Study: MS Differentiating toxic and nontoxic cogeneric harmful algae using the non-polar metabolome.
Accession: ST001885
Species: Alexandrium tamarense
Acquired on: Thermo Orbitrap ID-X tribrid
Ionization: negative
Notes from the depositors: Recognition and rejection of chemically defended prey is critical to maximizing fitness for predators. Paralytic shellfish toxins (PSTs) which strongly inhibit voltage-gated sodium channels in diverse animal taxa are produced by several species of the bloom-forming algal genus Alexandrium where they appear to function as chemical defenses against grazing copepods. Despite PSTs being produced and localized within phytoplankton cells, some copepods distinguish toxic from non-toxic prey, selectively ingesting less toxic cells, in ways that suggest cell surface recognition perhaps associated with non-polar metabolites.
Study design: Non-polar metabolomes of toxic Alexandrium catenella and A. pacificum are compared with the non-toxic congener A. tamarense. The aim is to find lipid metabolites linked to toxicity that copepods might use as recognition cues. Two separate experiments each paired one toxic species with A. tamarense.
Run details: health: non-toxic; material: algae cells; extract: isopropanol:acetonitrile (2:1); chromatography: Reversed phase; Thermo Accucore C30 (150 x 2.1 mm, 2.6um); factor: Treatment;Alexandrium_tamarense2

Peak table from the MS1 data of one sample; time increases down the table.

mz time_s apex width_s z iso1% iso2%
674.468 256 3.5e5 6 - - -
631.458 256 2.9e5 3 - - -
969.524 256 2.8e5 5 1 87 -
1293.950 256 2.0e5 2 1 53 -
383.353 256 1.8e5 9 - - -
917.544 256 1.6e5 4 1 74 -
789.511 256 1.5e5 4 - - -
815.641 256 1.4e5 4 - - -
823.573 256 1.3e5 7 - - -
841.599 256 1.2e5 4 1 57 -
787.514 256 4.5e5 4 - - -
821.467 256 2.2e5 5 1 60 -
911.520 256 1.6e5 4 1 55 -
1251.943 256 1.5e5 3 1 90 -
781.563 256 1.5e5 5 - - -
828.621 256 1.2e5 4 - - -
1550.088 256 1.2e5 2 - - -
621.582 257 5.6e5 11 - - -
1057.576 257 2.0e5 6 1 76 -
652.596 257 1.7e5 22 - - -
843.560 257 1.7e5 5 1 55 -
719.510 257 1.4e5 4 1 38 -
565.556 257 3.7e5 5 1 40 -
627.484 257 3.3e5 3 1 40 -
949.620 257 3.0e5 5 1 81 -
656.493 257 3.0e5 5 - - -
1287.733 257 1.9e5 4 1 83 -
1065.635 257 1.8e5 5 1 58 -
760.522 257 1.7e5 6 - - -
693.542 257 1.4e5 4 - - -
1397.974 257 1.3e5 6 1 104 -
838.514 257 1.3e5 4 - - -
777.589 257 1.3e5 4 - - -
807.672 257 1.3e5 22 1 49 -
806.542 258 7.9e5 3 1 54 14
633.582 258 2.9e5 9 1 59 -
1121.334 258 2.3e5 4 - - -
719.619 258 2.1e5 15 1 54 -
933.539 258 2.1e5 9 - - -
677.499 258 1.6e5 6 - - -
729.531 258 1.5e5 7 1 53 -
761.666 258 1.4e5 7 1 78 -
635.508 258 6.6e5 3 - - -
1333.000 258 3.7e5 3 1 105 -
1423.054 258 3.1e5 3 1 100 45
999.535 258 2.3e5 11 - - -
927.636 258 2.0e5 7 - - -
600.499 258 1.4e5 3 - - -
195.811 259 1.6e5 4 - - -
1623.158 259 1.3e5 2 1 94 64
231.932 259 1.3e5 6 - - -
1342.026 259 4.0e5 3 1 103 45
830.592 259 3.8e5 5 1 50 -
714.508 259 2.6e5 4 1 51 -
197.808 259 2.1e5 4 - - -
1272.016 259 2.0e5 3 1 65 -
1260.017 259 1.6e5 3 - - -
738.496 260 7.3e5 5 1 32 12
823.558 260 3.2e5 5 1 46 -
951.636 260 1.6e5 5 1 66 -
806.484 260 1.6e5 3 - - -
199.805 260 1.3e5 3 - - -
467.448 261 3.3e5 9 1 38 -
1419.995 261 1.5e5 3 1 90 58
1383.016 261 7.5e5 3 1 96 50
713.492 261 4.6e5 7 1 51 23
481.463 261 4.4e5 5 1 30 -
702.531 261 3.2e5 3 1 38 -
170.833 261 3.0e5 3 - - -
853.563 261 3.0e5 3 - - -
600.499 261 2.6e5 3 1 44 -
1241.933 261 2.4e5 3 1 86 50
691.661 261 2.3e5 12 1 33 -
647.598 261 2.3e5 6 - - -
1000.537 261 2.0e5 11 - - -
607.530 261 1.9e5 15 - - -
521.470 261 1.8e5 3 - - -
273.187 261 1.7e5 7 - - -
689.645 261 1.7e5 8 - - -
1239.918 261 1.3e5 3 1 74 -
692.628 261 1.3e5 22 - - -
694.607 261 1.3e5 7 - - -
934.543 261 1.2e5 7 - - -
168.836 262 1.8e5 3 - - -
483.454 262 1.5e5 4 - - -
550.494 262 1.5e5 12 - - -
872.626 262 1.3e5 5 - - -
1009.555 262 1.3e5 6 1 74 -
1498.006 262 2.0e5 4 1 73 56
774.495 262 2.0e5 4 1 58 -
871.482 263 7.6e5 4 1 64 25
705.531 263 2.8e5 4 1 44 -
749.473 263 2.8e5 4 1 49 -
255.233 263 2.7e5 5 - - -
590.504 263 2.2e5 3 - - -
651.531 263 1.5e5 3 - - -
743.532 263 6.6e5 6 1 44 14
611.453 263 3.1e5 6 1 45 -
703.516 263 2.2e5 4 1 51 -
797.558 263 1.6e5 13 - - -
1261.020 263 1.5e5 7 - - -
869.499 263 1.4e5 3 - - -
981.488 263 1.2e5 6 - - -
549.490 264 3.7e5 10 - - -
553.494 264 3.2e5 4 1 46 -
614.499 264 1.5e5 3 - - -
821.534 264 1.5e5 6 - - -
843.614 264 1.4e5 5 1 43 -
721.502 264 2.9e5 5 1 42 -
728.547 264 2.1e5 4 - - -
367.264 264 1.2e5 4 - - -
1099.664 265 3.2e5 4 1 70 27
479.448 265 3.0e5 9 - - -
1139.033 265 1.4e5 5 1 73 -
660.501 266 6.7e5 4 1 36 -
1118.934 266 5.7e5 6 1 54 25
772.522 266 3.3e5 4 1 34 -
689.511 266 2.6e5 8 - - -
721.526 266 2.2e5 7 - - -
642.490 266 1.8e5 3 1 57 -
746.488 266 1.8e5 7 - - -
1068.955 266 1.7e5 3 - - -
607.458 266 1.6e5 7 - - -
1074.871 266 1.3e5 2 1 77 -
910.590 266 1.2e5 4 - - -
636.277 266 2.3e5 3 - - -
997.519 266 2.3e5 4 1 62 -
915.545 266 2.3e5 5 1 49 -
173.436 266 2.0e5 7 - - -
1355.000 266 1.9e5 4 1 107 -
659.505 266 1.7e5 4 - - -
987.515 266 1.3e5 6 - - -
1185.995 267 5.0e5 3 1 69 25
580.539 267 3.9e5 5 - - -
552.465 267 3.8e5 4 1 41 -
173.435 267 2.8e5 10 - - -
1286.032 267 2.3e5 4 1 84 -
1141.971 267 2.1e5 4 1 71 -
1437.066 267 1.7e5 4 1 76 -
689.547 267 3.2e5 5 1 53 -
677.547 268 5.7e5 8 1 40 16
736.654 268 1.7e5 9 - - -
688.425 268 1.7e5 3 - - -
815.510 268 1.5e5 10 - - -
1213.984 268 3.6e5 3 1 84 42
1125.680 268 2.9e5 4 1 59 -
873.459 268 2.5e5 2 - - -
1039.596 268 2.2e5 4 1 51 34
630.487 268 1.5e5 3 - - -
769.547 268 1.5e5 4 - - -
1337.026 269 7.4e5 4 1 75 50
798.538 269 6.9e5 5 1 53 -
830.592 269 3.3e5 3 - - -
841.522 269 3.1e5 4 1 66 -
837.529 269 2.9e5 3 1 45 -
1201.745 269 2.2e5 3 1 71 -
683.489 269 2.1e5 3 - - -
777.661 269 1.8e5 35 - - -
917.618 269 1.7e5 2 - - -
988.520 269 1.5e5 6 - - -
1293.071 269 1.3e5 3 1 97 -
439.252 269 6.0e5 3 1 28 -
928.834 269 3.1e5 3 1 72 -
967.634 269 2.6e5 4 1 44 -
749.666 269 2.0e5 4 1 55 -
1103.729 269 1.7e5 2 1 59 -
687.484 269 1.4e5 9 - - -
991.634 269 1.4e5 4 1 48 -
158.975 270 7.8e5 6 - - -
649.614 270 4.7e5 7 1 53 -
505.351 270 2.8e5 3 - - -
793.514 270 2.7e5 3 1 45 -
843.561 270 1.8e5 3 1 60 -
791.677 270 1.8e5 8 1 69 -
731.522 270 1.6e5 8 - - -
510.462 270 1.6e5 17 - - -
1329.023 270 1.5e5 2 1 92 -
1372.032 270 1.5e5 3 - - -
673.472 270 1.3e5 3 - - -
821.688 270 1.3e5 5 1 43 -
586.505 271 7.9e5 4 1 37 -
647.444 271 6.5e5 4 1 50 32
691.563 271 3.3e5 3 1 57 28
844.595 271 2.5e5 12 - - -
903.636 271 2.5e5 4 1 57 -
765.483 271 2.4e5 2 - - -
941.617 271 2.2e5 7 - - -
751.646 271 2.1e5 7 1 44 -
635.561 271 2.1e5 8 - - -
771.451 271 2.1e5 3 - - -
933.539 271 1.9e5 4 - - -
747.651 271 1.6e5 9 1 69 -
721.672 271 1.5e5 9 1 52 -
744.519 271 1.5e5 6 - - -
632.490 271 1.4e5 3 - - -
805.693 271 1.4e5 8 - - -
777.698 271 1.3e5 6 - - -
631.458 271 6.7e5 4 1 35 -
705.531 271 4.5e5 4 1 43 -
735.651 271 3.2e5 8 - - -
293.176 271 3.2e5 29 - - -
733.635 271 2.1e5 17 - - -
813.480 271 1.6e5 4 - - -
425.364 271 1.6e5 6 - - -
524.478 271 1.6e5 7 - - -
811.464 271 1.5e5 3 - - -
1254.968 271 1.4e5 2 - - -
1486.106 272 2.1e5 4 - - -
1243.934 272 1.9e5 4 - - -
482.467 272 1.2e5 8 - - -
704.547 272 7.4e5 5 1 48 -
940.614 272 3.0e5 6 - - -
717.579 272 2.6e5 4 1 45 -
691.624 272 2.6e5 17 - - -
841.656 272 2.1e5 7 - - -
639.484 272 1.4e5 6 - - -
659.598 272 1.4e5 8 - - -
1033.720 272 1.3e5 2 - - -
675.465 273 7.7e5 6 1 39 -
875.553 273 7.4e5 4 1 54 15
840.582 273 3.8e5 6 - - -
1385.070 273 3.2e5 5 1 93 51
829.563 273 2.8e5 5 - - -
674.468 273 1.9e5 6 - - -
763.682 273 1.7e5 9 - - -
682.526 273 1.2e5 4 - - -
753.531 273 1.2e5 4 - - -
1269.950 273 5.3e5 5 1 103 -
1099.273 273 4.0e5 4 1 89 65
1297.943 273 2.6e5 6 1 89 36
577.556 273 1.4e5 8 - - -
495.479 274 2.6e5 7 1 36 -
555.441 274 5.6e5 6 1 40 -
953.651 274 4.5e5 5 1 63 16
841.585 274 2.3e5 6 1 26 -
1323.942 274 1.6e5 4 1 73 -
691.661 274 1.3e5 12 - - -
663.484 274 1.2e5 7 - - -
566.478 275 4.0e5 4 1 44 -
788.545 275 3.5e5 4 1 40 -
493.463 275 2.1e5 12 1 32 -
1501.139 275 1.7e5 3 1 121 63
893.631 275 1.6e5 10 - - -
842.660 275 1.3e5 7 - - -
800.589 276 7.2e5 5 1 55 14
681.542 276 3.9e5 4 1 59 -
551.506 276 1.8e5 10 - - -
780.599 276 1.5e5 5 1 52 -
576.499 276 4.0e5 4 1 38 -
549.490 276 3.5e5 8 1 40 -
1502.088 276 1.8e5 3 1 89 58
763.514 277 6.4e5 4 1 49 30
774.573 277 3.3e5 5 1 42 -
612.476 277 2.1e5 5 1 40 -
721.635 277 2.0e5 27 - - -
683.489 277 2.0e5 5 1 46 -
692.628 277 1.4e5 30 - - -
818.555 277 1.2e5 4 - - -
790.532 277 1.2e5 4 - - -
1665.958 277 1.2e5 4 - - -
690.493 277 3.4e5 4 1 36 -
887.520 277 2.2e5 4 1 54 -
736.483 277 1.9e5 3 1 33 -
830.564 277 1.7e5 6 1 44 -
707.558 278 7.6e5 9 1 45 -
798.610 278 4.1e5 5 1 54 -
509.459 278 4.0e5 27 - - -
742.563 278 4.4e5 4 1 44 -
665.609 278 4.3e5 9 1 49 13
879.578 278 3.7e5 5 1 62 18
842.555 278 2.1e5 6 1 59 -
824.553 279 4.9e5 5 1 66 21
727.496 279 4.8e5 6 1 41 -
844.571 279 2.9e5 5 1 58 -
783.521 279 2.6e5 5 1 53 -
901.567 279 1.7e5 4 1 72 -
873.498 279 1.5e5 4 1 67 -
726.500 279 1.3e5 6 - - -
702.502 279 1.3e5 5 - - -
759.521 279 7.5e5 4 1 64 17
703.496 279 5.4e5 3 1 34 -
749.492 279 1.9e5 6 1 70 -
1135.350 279 1.7e5 4 1 42 -
802.531 280 2.7e5 4 - - -
849.574 280 1.3e5 6 - - -
644.493 281 6.3e5 6 1 39 -
702.508 281 5.4e5 5 1 45 34
780.509 281 2.1e5 4 1 41 -
734.519 281 1.7e5 3 1 63 -
603.511 282 3.1e5 3 - - -
689.584 282 1.6e5 4 1 56 -
743.532 282 1.4e5 7 - - -
1252.044 282 6.7e5 3 1 73 46
751.693 282 4.0e5 6 1 45 -
677.515 282 2.0e5 4 1 58 -
1311.082 282 1.4e5 4 1 80 38
1158.966 282 1.2e5 4 1 75 -
674.517 283 4.7e5 4 1 55 23
669.436 283 2.6e5 5 1 46 -
1214.025 283 2.3e5 4 1 100 38
843.672 283 2.0e5 7 - - -
1110.965 283 1.8e5 4 1 73 -
1040.569 283 1.6e5 3 - - -
1337.097 283 1.5e5 3 1 108 -
760.504 283 1.5e5 5 1 58 -
1170.002 283 1.3e5 3 1 56 -
497.433 283 1.3e5 4 - - -
733.574 283 7.6e5 5 1 47 13
692.547 283 7.6e5 6 1 50 12
566.478 283 4.0e5 4 1 30 -
1097.880 283 3.2e5 3 1 88 28
951.513 283 2.5e5 4 1 81 -
754.563 283 2.3e5 4 1 50 -
1074.621 283 2.1e5 5 1 62 -
173.435 283 1.7e5 11 - - -
745.537 283 1.6e5 4 - - -
1039.566 283 1.5e5 8 - - -
1123.879 283 1.2e5 3 1 80 -
663.568 283 1.2e5 7 - - -
704.547 284 2.6e5 5 1 42 -
937.611 284 2.0e5 4 1 50 -
1365.057 284 1.6e5 3 1 85 -
507.443 284 1.3e5 5 - - -
829.522 284 2.1e5 5 1 47 -
646.472 285 4.3e5 5 1 47 -
487.441 285 6.1e5 6 1 32 -
611.446 285 3.9e5 6 1 33 -
565.456 285 1.7e5 5 1 34 -
959.913 285 1.3e5 4 1 70 -
514.460 286 1.5e5 7 1 34 -
1007.612 287 2.6e5 6 1 72 -
745.526 287 1.5e5 4 - - -
823.482 287 1.2e5 7 - - -
699.476 287 6.8e5 5 1 54 29
633.473 287 3.9e5 4 1 54 -
684.524 287 3.5e5 10 1 46 -
679.624 287 2.9e5 12 - - -
867.545 287 2.8e5 4 1 40 -
489.438 287 2.1e5 6 1 37 -
1085.945 287 2.0e5 3 1 82 -
789.529 287 1.5e5 4 1 59 -
1249.942 287 1.4e5 6 1 97 -
1374.013 287 1.3e5 3 1 93 -
746.471 287 1.3e5 7 - - -
715.515 287 1.2e5 8 - - -
752.516 288 7.0e5 4 - - -
523.474 288 4.1e5 12 - - -
855.537 288 4.0e5 5 1 46 -
654.531 288 4.0e5 5 1 42 -
627.464 288 2.7e5 6 1 37 -
963.626 288 2.6e5 4 1 51 -
686.476 288 2.3e5 4 1 52 41
563.504 288 2.3e5 12 - - -
841.656 288 2.2e5 9 1 73 -
672.488 288 2.1e5 4 1 51 -
1325.974 288 1.8e5 4 1 95 -
917.544 288 1.6e5 4 1 84 -
949.620 288 1.4e5 7 - - -
589.556 288 1.3e5 6 - - -
649.614 288 4.1e5 11 1 47 -
1124.661 288 1.7e5 4 1 93 -
853.620 288 1.6e5 6 1 69 -
843.614 288 1.2e5 11 - - -
975.955 289 3.2e5 4 1 58 -
745.468 289 2.8e5 5 - - -
830.592 289 2.5e5 6 1 66 -
769.547 289 2.4e5 6 1 49 -
1111.961 289 1.4e5 3 - - -
619.567 289 1.2e5 9 1 62 -
979.668 289 3.3e5 4 1 60 -
941.616 289 1.2e5 8 - - -
581.457 290 5.5e5 4 1 43 -
663.629 290 5.0e5 5 1 51 -
779.547 290 4.6e5 5 1 63 18
791.652 290 4.5e5 6 1 64 22
842.555 290 3.7e5 5 1 50 -
693.640 290 2.6e5 7 1 53 -
845.630 290 1.3e5 5 1 66 -
661.614 290 5.2e5 7 1 57 -
555.441 290 3.4e5 6 1 40 -
493.464 290 3.2e5 7 1 33 -
549.490 290 2.9e5 4 1 34 -
844.571 290 2.6e5 4 1 45 -
1275.958 290 1.7e5 5 1 71 -
593.587 290 1.6e5 7 1 45 -
513.457 290 1.6e5 4 - - -
433.012 290 1.2e5 8 - - -
659.489 291 7.0e5 5 1 45 11
689.500 291 4.7e5 6 1 47 -
705.640 291 3.0e5 9 - - -
838.514 291 2.3e5 4 1 55 -
872.626 292 1.9e5 4 1 68 -
895.646 292 1.8e5 6 1 61 -
1301.974 292 1.7e5 4 1 77 42
649.460 292 1.5e5 4 - - -
774.561 292 1.4e5 4 - - -
637.461 292 1.3e5 4 - - -
771.484 292 3.6e5 5 1 44 -
677.515 292 3.0e5 4 1 54 -
248.961 292 1.7e5 9 - - -
